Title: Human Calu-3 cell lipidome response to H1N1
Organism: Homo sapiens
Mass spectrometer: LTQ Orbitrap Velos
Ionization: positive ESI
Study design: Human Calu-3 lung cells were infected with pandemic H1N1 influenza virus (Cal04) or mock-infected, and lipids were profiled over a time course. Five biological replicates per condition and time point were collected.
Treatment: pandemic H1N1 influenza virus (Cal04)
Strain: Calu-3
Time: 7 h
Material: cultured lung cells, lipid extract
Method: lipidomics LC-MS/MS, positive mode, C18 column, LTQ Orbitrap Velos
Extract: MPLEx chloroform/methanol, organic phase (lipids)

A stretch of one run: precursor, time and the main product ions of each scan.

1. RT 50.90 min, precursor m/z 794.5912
184.0506 = 0.139;
538.4027 = 0.077;
611.4755 = 1.000;
612.7260 = 0.033;
735.4417 = 0.319

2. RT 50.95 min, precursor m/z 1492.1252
732.6409 = 0.859;
733.6185 = 0.951;
734.6246 = 0.174;
746.6473 = 0.130;
747.6520 = 0.124;
758.6364 = 0.850;
759.6311 = 1.000;
760.6216 = 0.269;
772.6249 = 0.137;
773.7206 = 0.143;
774.7035 = 0.032;
915.6290 = 0.050;
916.6825 = 0.060;
941.7115 = 0.038;
942.6721 = 0.070;
1432.1766 = 0.076;
1433.2465 = 0.036

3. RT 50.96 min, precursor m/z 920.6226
287.0011 = 0.586;
504.2831 = 0.291;
554.2749 = 0.285;
573.3448 = 0.241;
628.7358 = 0.252;
638.3032 = 0.274;
657.2312 = 0.286;
729.5404 = 0.232;
737.5768 = 0.772;
753.7998 = 0.211;
754.6611 = 0.331;
756.3752 = 0.375;
776.3510 = 0.402;
780.6907 = 0.703;
799.5092 = 0.392;
800.2933 = 0.282;
850.6294 = 0.239;
860.5784 = 0.220;
861.5398 = 0.778;
882.4513 = 0.250;
902.7446 = 1.000;
903.5868 = 0.561

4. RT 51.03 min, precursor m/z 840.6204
184.0428 = 0.244;
341.3128 = 0.101;
499.1321 = 0.083;
558.5051 = 0.135;
586.3812 = 0.131;
627.6263 = 0.341;
653.6194 = 0.133;
654.9890 = 0.216;
655.7100 = 0.563;
657.5554 = 0.322;
667.8234 = 0.187;
668.5579 = 0.499;
699.5717 = 0.874;
742.6116 = 0.100;
753.6584 = 0.106;
754.5470 = 0.089;
755.5664 = 0.980;
767.2363 = 0.162;
780.6453 = 0.549;
781.5372 = 0.471;
808.8287 = 0.080;
822.6415 = 1.000

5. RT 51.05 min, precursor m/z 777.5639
416.3728 = 0.143;
437.5272 = 0.823;
521.5635 = 0.370;
605.7091 = 0.667;
636.9725 = 0.418;
650.5776 = 1.000;
651.2527 = 0.307;
653.8313 = 0.953;
708.9088 = 0.170;
734.0826 = 0.506;
744.3705 = 0.162;
747.5054 = 0.722;
761.2968 = 0.535

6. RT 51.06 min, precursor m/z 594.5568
176.9266 = 0.065;
196.2383 = 0.075;
236.2131 = 0.073;
253.1744 = 0.038;
254.3047 = 0.035;
255.1737 = 0.092;
265.0663 = 0.100;
267.1637 = 0.050;
281.2664 = 0.062;
311.0299 = 0.046;
311.8605 = 0.090;
319.3531 = 0.060;
368.7817 = 0.101;
400.0115 = 0.084;
426.2817 = 0.072;
488.3391 = 0.043;
520.4727 = 0.044;
553.4601 = 0.130;
564.5248 = 0.134;
576.4743 = 0.204;
577.4107 = 0.147;
594.5522 = 1.000

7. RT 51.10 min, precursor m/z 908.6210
283.0148 = 0.266;
307.8873 = 0.160;
342.7456 = 0.319;
357.1959 = 0.257;
390.0267 = 0.214;
404.2810 = 0.170;
504.3496 = 0.160;
574.5804 = 0.201;
600.8093 = 0.279;
605.5115 = 0.188;
628.2286 = 0.267;
641.3674 = 0.179;
652.3293 = 0.174;
654.4362 = 0.214;
671.4139 = 0.228;
700.8148 = 0.180;
805.0809 = 0.353;
821.6528 = 0.308;
848.5968 = 0.239;
849.5868 = 0.625;
890.8041 = 1.000;
891.9277 = 0.259

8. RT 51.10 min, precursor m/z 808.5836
183.9643 = 1.000;
749.4811 = 0.132

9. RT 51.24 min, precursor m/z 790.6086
184.0171 = 0.286;
524.3371 = 0.043;
649.5485 = 1.000;
692.5521 = 0.041;
731.6843 = 0.127;
790.6021 = 0.054

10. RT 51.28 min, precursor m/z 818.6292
183.9963 = 0.624;
363.3662 = 0.074;
469.3631 = 0.060;
477.4044 = 0.077;
522.5372 = 0.077;
523.5358 = 0.239;
535.4062 = 0.147;
553.3833 = 0.064;
625.2542 = 0.117;
635.5122 = 0.390;
636.4713 = 0.060;
758.7134 = 0.126;
759.6174 = 1.000;
766.6638 = 0.077;
782.4589 = 0.109;
783.7295 = 0.105;
800.6273 = 0.138;
801.4938 = 0.130;
804.3971 = 0.097;
808.5994 = 0.079;
810.1632 = 0.151;
818.6365 = 0.873

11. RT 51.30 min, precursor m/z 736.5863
184.0144 = 1.000;
184.9980 = 0.116;
185.9798 = 0.076;
482.5308 = 0.047;
638.5990 = 0.036;
677.4839 = 0.075;
718.6256 = 0.491

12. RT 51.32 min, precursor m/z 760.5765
184.0201 = 1.000;
185.0086 = 0.259;
186.0434 = 0.116

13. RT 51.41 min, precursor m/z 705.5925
184.0680 = 1.000;
185.0105 = 0.095;
511.2247 = 0.054;
600.9273 = 0.157;
688.0532 = 0.125;
705.5969 = 0.632

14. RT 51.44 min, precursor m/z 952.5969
302.9900 = 0.260;
318.2158 = 0.446;
427.3293 = 0.282;
466.6704 = 0.287;
567.3276 = 0.186;
669.3346 = 0.290;
691.5087 = 0.215;
692.6305 = 0.976;
780.6251 = 0.602;
820.6191 = 0.207;
850.5941 = 0.434;
853.9083 = 0.316;
864.6847 = 0.229;
867.7388 = 0.234;
876.7189 = 0.374;
889.6293 = 0.245;
892.7423 = 0.694;
893.7500 = 0.295;
907.8656 = 0.219;
934.0400 = 0.556;
934.8501 = 1.000;
935.9734 = 0.469

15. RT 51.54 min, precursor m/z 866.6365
279.1479 = 0.042;
387.9183 = 0.157;
464.4132 = 0.102;
584.4478 = 0.163;
683.6423 = 0.108;
703.5887 = 0.060;
756.3633 = 0.054;
781.7611 = 1.000;
783.3037 = 0.033;
807.7352 = 0.113;
808.7206 = 0.067;
820.7626 = 0.173;
834.7141 = 0.061;
849.1736 = 0.216;
850.6451 = 0.078

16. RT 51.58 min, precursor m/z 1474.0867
707.7039 = 0.031;
714.6981 = 0.101;
715.6091 = 0.102;
716.6082 = 0.960;
729.8613 = 0.035;
730.6661 = 0.080;
732.5885 = 0.040;
742.5606 = 0.173;
756.7094 = 0.063;
758.6224 = 1.000;
759.5941 = 0.150;
766.4677 = 0.033;
767.6428 = 0.052;
772.7219 = 0.125;
781.6461 = 0.035;
899.7605 = 0.040;
941.6168 = 0.120;
1415.0615 = 0.143

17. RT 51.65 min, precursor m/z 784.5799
184.0555 = 1.000;
185.0918 = 0.087;
186.1101 = 0.031;
522.4290 = 0.036;
528.4570 = 0.032;
601.5945 = 0.036;
724.6160 = 0.062;
725.6083 = 0.325;
741.0496 = 0.033;
766.6665 = 0.032

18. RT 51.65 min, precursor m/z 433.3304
98.9842 = 1.000;
149.0231 = 0.060;
208.9526 = 0.196;
210.9498 = 0.243;
320.9184 = 0.038

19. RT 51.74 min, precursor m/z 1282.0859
673.1412 = 0.252;
701.0956 = 1.000;
702.2452 = 0.060;
1265.1053 = 0.723

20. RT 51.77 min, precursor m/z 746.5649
184.0674 = 1.000;
370.3636 = 0.061;
431.3868 = 0.042;
535.6096 = 0.052;
560.6367 = 0.081;
621.5928 = 0.195;
622.6542 = 0.462;
623.6775 = 0.284;
657.8071 = 0.070;
687.3154 = 0.035;
699.8673 = 0.103;
703.7390 = 0.083;
728.4308 = 0.037

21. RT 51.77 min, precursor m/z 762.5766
120.9661 = 0.052;
124.9997 = 0.057;
164.0082 = 0.041;
184.0731 = 1.000;
185.0767 = 0.167;
186.0775 = 0.189;
187.0809 = 0.042;
621.4837 = 0.036

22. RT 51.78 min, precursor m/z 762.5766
184.0194 = 0.596;
185.0855 = 0.155;
186.0495 = 0.123;
577.6285 = 0.198;
621.4922 = 0.853;
639.7172 = 0.052;
664.4718 = 0.042;
703.5955 = 0.053;
719.5325 = 1.000;
744.6807 = 0.089;
762.5848 = 0.046

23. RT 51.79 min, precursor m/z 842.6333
184.1138 = 1.000;
223.8697 = 0.141;
421.8712 = 0.110;
478.3577 = 0.493;
479.2814 = 0.149;
488.2950 = 0.213;
490.5189 = 0.271;
502.4579 = 0.230;
532.5311 = 0.134;
537.3170 = 0.173;
553.3403 = 0.104;
556.7281 = 0.110;
560.2181 = 0.297;
562.2848 = 0.261;
586.3636 = 0.383;
723.7296 = 0.107;
742.5295 = 0.113;
783.6272 = 0.744;
815.2479 = 0.176;
816.3522 = 0.117;
824.6310 = 0.672;
825.3667 = 0.157

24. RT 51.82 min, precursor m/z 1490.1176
731.7015 = 0.035;
732.5873 = 0.853;
746.6103 = 0.131;
758.6055 = 1.000;
759.6581 = 0.031;
772.6510 = 0.147;
915.6881 = 0.075;
941.8333 = 0.047;
1431.1759 = 0.067

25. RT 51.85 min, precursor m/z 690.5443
166.2032 = 0.010;
184.1294 = 0.038;
195.2048 = 0.014;
239.1012 = 0.011;
269.2468 = 0.016;
295.1098 = 0.013;
311.1323 = 0.011;
349.3204 = 0.008;
350.3412 = 0.010;
351.2736 = 0.099;
369.1822 = 0.025;
407.2941 = 0.040;
424.2806 = 0.011;
446.4259 = 0.010;
452.0104 = 0.053;
480.5659 = 0.031;
615.6010 = 0.018;
631.2718 = 0.022;
647.5472 = 0.021;
672.4836 = 0.026;
690.5530 = 1.000

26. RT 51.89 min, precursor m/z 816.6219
184.0509 = 0.287;
351.3980 = 0.047;
478.7359 = 0.036;
603.5168 = 0.039;
630.7646 = 0.051;
631.6985 = 0.291;
632.3733 = 0.037;
644.4420 = 0.037;
675.5997 = 1.000;
686.4707 = 0.038;
718.4974 = 0.305;
725.7865 = 0.071;
757.5750 = 0.239;
781.4672 = 0.050;
798.7023 = 0.252;
800.3394 = 0.036

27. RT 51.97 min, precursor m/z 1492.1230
706.6229 = 0.058;
707.6021 = 0.051;
732.6093 = 0.808;
733.6158 = 0.945;
734.6172 = 0.197;
746.6063 = 0.127;
747.6271 = 0.138;
758.6396 = 0.828;
759.6251 = 1.000;
760.6132 = 0.204;
772.6207 = 0.119;
773.6144 = 0.159;
774.6775 = 0.035;
784.6306 = 0.063;
785.6334 = 0.065;
915.6890 = 0.035;
916.7274 = 0.056;
941.6958 = 0.043;
942.7211 = 0.052;
1432.0668 = 0.107;
1433.2104 = 0.049

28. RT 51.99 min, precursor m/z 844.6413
184.0041 = 0.370;
504.3958 = 0.167;
520.5472 = 0.126;
564.3810 = 0.127;
584.3777 = 0.069;
588.1241 = 0.088;
618.7115 = 0.102;
638.5622 = 0.072;
661.5107 = 0.534;
662.4996 = 0.242;
680.8434 = 0.230;
743.6351 = 0.077;
756.7428 = 0.080;
785.5303 = 0.296;
786.5438 = 0.069;
788.5446 = 0.089;
802.8448 = 0.113;
816.5731 = 0.081;
819.0914 = 0.136;
824.5155 = 0.085;
826.5653 = 0.196;
844.6339 = 1.000

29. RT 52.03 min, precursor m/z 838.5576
184.0344 = 0.865;
235.9481 = 0.252;
435.4140 = 0.100;
508.6163 = 0.799;
512.1229 = 0.286;
543.2003 = 0.203;
552.4700 = 0.199;
582.4039 = 0.123;
593.4118 = 0.124;
655.5591 = 0.277;
756.2189 = 0.436;
761.7238 = 0.202;
778.6571 = 0.624;
779.6766 = 0.544;
780.4994 = 0.381;
795.5050 = 0.437;
801.3083 = 0.191;
813.3135 = 0.168;
820.7947 = 0.310;
822.3160 = 0.259;
829.4889 = 1.000

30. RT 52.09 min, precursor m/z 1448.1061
690.5673 = 0.807;
704.6365 = 0.124;
716.6622 = 0.032;
758.6045 = 1.000;
772.7031 = 0.147;
873.5710 = 0.044;
941.6216 = 0.089;
1389.0829 = 0.046
